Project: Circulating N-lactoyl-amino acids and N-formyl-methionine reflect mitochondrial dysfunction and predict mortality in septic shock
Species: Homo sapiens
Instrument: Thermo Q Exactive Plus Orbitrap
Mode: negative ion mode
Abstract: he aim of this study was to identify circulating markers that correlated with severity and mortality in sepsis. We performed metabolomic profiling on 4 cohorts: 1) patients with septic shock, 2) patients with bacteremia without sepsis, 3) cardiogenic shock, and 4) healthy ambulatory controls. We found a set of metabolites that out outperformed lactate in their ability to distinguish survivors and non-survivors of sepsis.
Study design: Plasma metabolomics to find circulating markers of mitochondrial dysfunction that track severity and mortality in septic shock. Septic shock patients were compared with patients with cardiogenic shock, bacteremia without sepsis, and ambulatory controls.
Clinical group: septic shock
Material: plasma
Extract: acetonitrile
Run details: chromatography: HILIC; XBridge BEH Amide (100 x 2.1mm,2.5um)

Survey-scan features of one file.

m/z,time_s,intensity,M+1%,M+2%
425.974,333,7.8e4,-,-
363.972,335,1.1e6,-,-
231.058,335,1.1e6,-,-
211.024,335,9.1e5,-,-
397.064,335,7.6e5,-,-
133.081,335,6.9e5,-,-
619.947,335,6.1e5,-,-
495.042,335,6.0e5,-,-
266.055,335,5.9e5,-,-
358.053,335,5.8e5,-,-
461.949,335,5.7e5,-,-
230.018,335,5.1e5,-,-
229.036,335,3.3e5,-,-
131.059,335,3.3e5,-,-
559.926,335,2.8e5,-,-
302.106,335,2.5e5,-,-
267.994,335,1.9e5,-,-
160.993,335,1.9e5,-,-
365.970,335,1.9e5,-,-
263.095,335,1.7e5,-,-
463.947,335,1.7e5,-,-
621.948,335,1.6e5,-,-
170.016,335,1.6e5,-,-
210.029,335,1.5e5,-,-
757.859,335,1.4e5,-,-
365.135,335,1.3e5,-,-
621.925,335,1.3e5,-,-
523.949,335,1.1e5,-,-
91.047,335,1.1e5,-,-
96.021,335,1.0e5,-,-
855.835,335,9.7e4,-,-
156.927,336,8.7e5,-,-
243.039,336,6.6e5,-,-
157.001,336,6.2e5,-,-
214.024,336,4.8e5,-,-
212.065,336,4.3e5,-,-
116.978,336,2.2e5,-,-
272.065,336,1.8e5,-,-
258.050,336,1.6e5,-,-
275.076,336,1.6e5,-,-
365.951,336,1.5e5,-,-
290.020,336,1.4e5,-,-
463.928,336,1.3e5,-,-
321.961,336,1.2e5,-,-
258.945,336,5.1e4,-,-
119.017,337,1.1e6,-,-
310.126,337,7.0e5,-,-
316.146,337,3.9e5,-,-
311.098,337,2.4e5,-,-
115.051,337,1.2e5,-,-
265.075,337,1.0e5,-,-
159.056,337,8.7e4,-,-
90.010,337,6.7e4,-,-
188.104,338,8.1e5,-,-
271.070,338,6.5e5,-,-
157.058,338,6.2e5,-,-
271.114,338,5.4e5,-,-
179.038,338,5.2e5,-,-
286.060,338,4.9e5,23,-
277.134,338,3.4e5,-,-
180.060,338,3.3e5,-,-
292.080,338,3.2e5,-,-
238.093,338,2.6e5,-,-
411.982,338,1.6e5,-,-
384.037,338,1.5e5,-,-
244.113,338,1.0e5,-,-
144.067,338,1.0e5,-,-
124.040,338,6.7e4,-,-
268.104,339,5.9e5,-,-
330.107,339,5.0e5,-,-
193.035,339,4.4e5,-,-
274.124,339,3.6e5,-,-
302.076,339,2.5e5,-,-
394.955,339,2.3e5,-,-
269.088,339,2.2e5,-,-
314.005,339,2.0e5,-,-
416.073,339,1.9e5,-,-
288.213,339,1.9e5,-,-
296.978,339,1.8e5,-,-
292.044,339,1.3e5,-,-
514.050,339,1.3e5,-,-
244.059,339,1.3e5,-,-
353.157,339,1.2e5,-,-
296.882,339,9.0e4,-,-
394.859,339,8.2e4,-,-
227.104,339,7.5e4,-,-
318.096,340,9.7e5,-,-
199.001,340,9.3e5,-,-
156.007,340,8.5e5,-,-
218.007,340,7.1e5,-,-
203.104,340,6.9e5,-,-
174.017,340,6.4e5,-,-
279.156,340,5.5e5,-,-
280.947,340,4.4e5,-,-
256.086,340,4.1e5,-,-
327.153,340,3.4e5,-,-
303.131,340,3.1e5,-,-
252.893,340,2.9e5,-,-
253.984,340,2.9e5,-,-
197.033,340,2.9e5,-,-
116.960,340,2.8e5,-,-
119.048,340,2.5e5,-,-
212.160,340,2.3e5,-,-
351.961,340,1.9e5,-,-
336.914,340,1.7e5,-,-
206.103,340,1.3e5,-,-
95.986,340,1.2e5,-,-
92.026,340,9.9e4,-,-
254.891,340,6.0e4,-,-
106.041,340,5.5e4,-,-
106.059,340,5.2e4,-,-
73.030,342,6.9e5,-,-
159.066,342,4.6e5,-,-
91.030,342,2.0e5,-,-
196.926,342,1.4e5,-,-
87.020,342,7.4e4,-,-
215.092,342,6.3e4,-,-
174.088,343,1.1e6,-,-
284.065,343,9.4e5,-,-
101.061,343,8.7e5,-,-
105.019,343,4.2e5,-,-
99.009,343,2.1e5,-,-
112.040,343,1.2e5,-,-
254.982,343,1.2e5,-,-
293.176,343,6.7e4,-,-
149.033,344,1.1e6,-,-
119.035,344,1.0e6,-,-
157.050,344,1.0e6,-,-
196.983,344,6.0e5,-,-
172.002,344,5.8e5,-,-
94.981,344,4.2e5,-,-
191.020,344,4.2e5,-,-
129.019,344,2.5e5,-,-
254.053,344,2.1e5,-,-
172.958,344,2.1e5,-,-
132.067,344,1.5e5,-,-
775.847,344,1.5e5,-,-
116.929,344,1.2e5,-,-
110.025,344,6.8e4,-,-
291.058,345,1.0e6,-,-
282.057,345,9.7e5,-,-
212.065,345,9.0e5,-,-
171.028,345,6.9e5,-,-
278.986,345,6.8e5,-,-
360.990,345,6.4e5,-,-
118.041,345,5.2e5,-,-
179.038,345,5.1e5,-,-
248.999,345,4.1e5,-,-
114.017,345,4.0e5,-,-
231.036,345,3.8e5,-,-
162.077,345,3.8e5,-,-
426.961,345,2.8e5,-,-
75.028,345,2.8e5,-,-
187.061,345,2.1e5,-,-
373.060,346,6.8e5,-,-
196.020,346,6.2e5,-,-
364.060,346,6.0e5,-,-
446.063,346,5.5e5,-,-
442.993,346,4.9e5,-,-
455.064,346,4.6e5,-,-
278.024,346,3.9e5,-,-
334.050,346,3.6e5,-,-
360.027,346,3.2e5,-,-
524.995,346,2.9e5,-,-
524.033,346,2.7e5,-,-
418.011,346,2.7e5,-,-
294.069,346,1.1e5,-,-
82.003,347,8.9e5,-,-
648.046,347,8.2e5,-,-
116.972,347,8.0e5,-,-
568.049,347,6.8e5,-,-
731.012,347,6.2e5,-,-
650.052,347,4.3e5,-,-
672.971,347,4.1e5,-,-
730.050,347,4.0e5,-,-
115.004,347,2.6e5,-,-
528.066,347,2.4e5,-,-
140.009,347,2.4e5,-,-
672.007,347,2.4e5,-,-
197.007,347,2.1e5,-,-
209.004,349,1.0e6,-,-
754.974,349,3.5e5,-,-
416.053,349,2.6e5,-,-
857.850,349,2.6e5,-,-
308.099,349,2.6e5,-,-
371.015,349,1.9e5,-,-
553.988,349,1.7e5,-,-
73.002,349,1.6e5,-,-
88.563,349,9.6e4,-,-
455.014,350,1.1e6,-,-
387.053,350,8.3e5,-,-
961.047,350,6.5e5,-,-
537.016,350,5.2e5,-,-
698.501,350,3.9e5,-,-
657.498,350,3.8e5,-,-
686.018,350,2.9e5,-,-
386.770,350,2.7e5,-,-
780.503,350,2.6e5,-,-
821.504,350,2.1e5,-,-
362.982,350,2.0e5,-,-
70.339,350,1.8e5,-,-
79.450,350,1.5e5,-,-
124.998,350,1.4e5,-,-
117.259,350,1.3e5,-,-
70.451,350,1.2e5,-,-
127.997,351,9.0e5,-,-
985.008,351,8.0e5,28,-
750.980,351,8.0e5,-,-
387.001,351,7.5e5,-,-
740.004,351,6.4e5,18,-
70.340,351,6.1e5,-,-
468.995,351,3.9e5,-,-
768.021,351,3.3e5,-,-
199.022,351,3.1e5,-,-
387.060,351,3.1e5,-,-
121.044,351,3.0e5,-,-
891.025,351,2.8e5,-,-
850.024,351,2.8e5,-,-
387.277,351,2.7e5,-,-
914.985,351,2.6e5,-,-
673.028,351,2.4e5,-,-
727.020,351,2.1e5,-,-
82.114,351,1.4e5,-,-
71.164,351,1.0e5,-,-
305.038,352,8.5e5,-,-
387.047,352,7.3e5,-,-
221.004,352,6.3e5,-,-
780.000,352,6.1e5,-,-
304.849,352,4.1e5,-,-
303.007,352,3.9e5,-,-
862.003,352,3.9e5,-,-
534.017,352,3.8e5,-,-
469.057,352,3.3e5,-,-
944.006,352,3.1e5,-,-
838.043,352,2.9e5,-,-
189.088,352,2.4e5,-,-
304.995,352,2.2e5,-,-
701.023,352,2.2e5,-,-
897.508,352,2.1e5,-,-
616.019,352,2.0e5,-,-
271.091,352,1.8e5,-,-
955.987,352,1.7e5,-,-
927.970,352,1.6e5,-,-
386.986,352,1.4e5,-,-
108.007,352,1.3e5,-,-
141.028,353,7.8e5,-,-
635.040,353,7.4e5,24,-
79.451,353,2.9e5,-,-
833.486,353,2.2e5,-,-
553.014,353,1.7e5,-,-
691.194,353,1.4e5,-,-
128.035,354,9.9e5,-,-
313.113,354,9.2e5,-,-
331.050,354,9.1e5,-,-
210.050,354,8.5e5,-,-
495.056,354,8.2e5,-,-
801.087,354,6.8e5,22,-
141.039,354,4.5e5,-,-
743.045,354,4.2e5,-,-
577.059,354,4.0e5,-,-
125.036,354,2.4e5,-,-
907.050,354,2.1e5,-,-
883.089,354,2.0e5,-,-
109.041,354,1.8e5,-,-
265.017,354,1.5e5,-,-
123.026,354,1.3e5,-,-
661.042,355,3.9e5,-,-
141.004,357,4.9e5,-,-
400.071,357,3.8e5,-,-
155.033,357,2.9e5,-,-
90.028,357,9.4e4,-,-
141.035,358,9.2e5,-,-
141.031,358,4.5e5,-,-
176.044,358,4.1e5,-,-
144.025,358,3.6e5,-,-
340.050,358,3.4e5,-,-
308.031,358,3.4e5,-,-
422.054,358,2.8e5,-,-
482.074,358,2.6e5,-,-
270.107,358,1.9e5,-,-
504.057,358,1.4e5,-,-
511.026,358,1.3e5,-,-
106.042,358,1.1e5,-,-
350.045,359,9.5e5,-,-
268.042,359,8.8e5,-,-
435.058,359,8.8e5,-,-
432.048,359,7.4e5,-,-
318.069,359,6.8e5,-,-
517.061,359,6.1e5,-,-
258.047,359,5.1e5,-,-
211.030,359,3.3e5,-,-
72.009,359,1.7e5,-,-
129.028,359,9.0e4,-,-
377.055,360,6.7e5,-,-
113.036,360,4.6e5,-,-
514.051,360,3.9e5,-,-
596.054,360,3.0e5,-,-
147.030,360,2.9e5,-,-
317.034,360,2.2e5,-,-
681.067,360,2.1e5,-,-
208.020,360,1.7e5,-,-
99.020,360,1.7e5,-,-
290.023,360,1.6e5,-,-
399.037,360,1.5e5,-,-
185.043,360,1.3e5,-,-
226.028,360,1.2e5,-,-
295.052,361,8.2e5,-,-
459.059,361,5.4e5,-,-
541.062,361,3.9e5,-,-
235.031,361,2.9e5,-,-
153.028,361,2.4e5,-,-
126.017,361,1.5e5,-,-
114.020,362,3.4e5,-,-
357.041,362,2.9e5,-,-
401.055,362,2.9e5,-,-
109.986,362,2.0e5,-,-
124.047,362,1.2e5,-,-
275.039,363,1.1e6,-,-
237.049,363,9.6e5,-,-
319.052,363,5.8e5,-,-
113.024,363,3.4e5,-,-
872.939,363,3.1e5,-,-
815.943,363,2.3e5,-,-
140.906,363,1.8e5,-,-
483.058,363,1.7e5,-,-
117.056,363,8.9e4,-,-
768.954,365,4.2e5,-,-
118.969,365,2.5e5,-,-
101.011,365,9.0e4,-,-
168.078,366,9.1e5,-,-
790.936,366,5.1e5,30,-
250.031,366,4.8e5,-,-
168.028,366,4.7e5,-,-
307.115,366,4.0e5,-,-
228.049,366,1.9e5,-,-
174.088,367,1.0e6,-,-
250.081,367,1.0e6,-,-
131.083,367,8.2e5,-,-
141.041,367,6.6e5,-,-
338.094,367,6.0e5,-,-
332.035,367,3.2e5,-,-
223.129,367,3.0e5,-,-
420.098,367,2.9e5,-,-
305.197,367,2.8e5,-,-
239.077,367,1.9e5,-,-
204.971,367,1.8e5,-,-
111.020,367,1.5e5,-,-
856.944,367,1.4e5,-,-
504.971,367,1.4e5,-,-
341.109,368,7.3e5,-,-
179.038,368,3.8e5,-,-
423.112,368,3.2e5,-,-
502.101,368,2.2e5,-,-
374.015,368,1.6e5,-,-
950.928,368,1.5e5,-,-
647.972,369,3.2e5,-,-
545.972,369,3.1e5,-,-
885.965,369,2.8e5,-,-
387.277,369,2.3e5,-,-
792.483,369,2.3e5,-,-
142.015,369,1.9e5,-,-
236.999,369,1.7e5,-,-
129.019,369,1.2e5,-,-
223.058,369,1.2e5,-,-
560.978,369,1.1e5,-,-
860.994,370,3.5e5,-,-
304.845,370,3.2e5,-,-
961.047,372,6.2e5,-,-
729.975,372,4.2e5,-,-
669.479,372,3.2e5,54,-
553.988,372,2.9e5,-,-
809.021,372,2.8e5,-,-
113.993,372,2.7e5,-,-
97.027,372,2.7e5,-,-
533.990,372,2.7e5,-,-
966.959,372,2.6e5,59,-
763.463,372,2.3e5,79,-
108.007,372,2.2e5,-,-
770.976,372,2.1e5,-,-
938.948,372,1.8e5,-,-
272.013,372,1.6e5,-,-
305.009,373,1.1e6,-,-
844.964,373,1.1e6,14,-
709.979,373,1.1e6,-,-
697.997,373,1.1e6,23,-
668.977,373,1.0e6,17,-
926.966,373,9.7e5,20,-
750.980,373,8.7e5,-,-
780.000,373,8.0e5,28,-
452.014,373,8.0e5,-,-
762.961,373,7.8e5,24,-
141.029,373,7.8e5,-,-
614.986,373,7.8e5,-,-
223.011,373,7.1e5,-,-
985.008,373,6.7e5,-,-
778.992,373,6.5e5,-,-
70.340,373,6.0e5,-,-
717.043,373,5.5e5,-,-
174.052,373,5.0e5,-,-
862.002,373,4.4e5,-,-
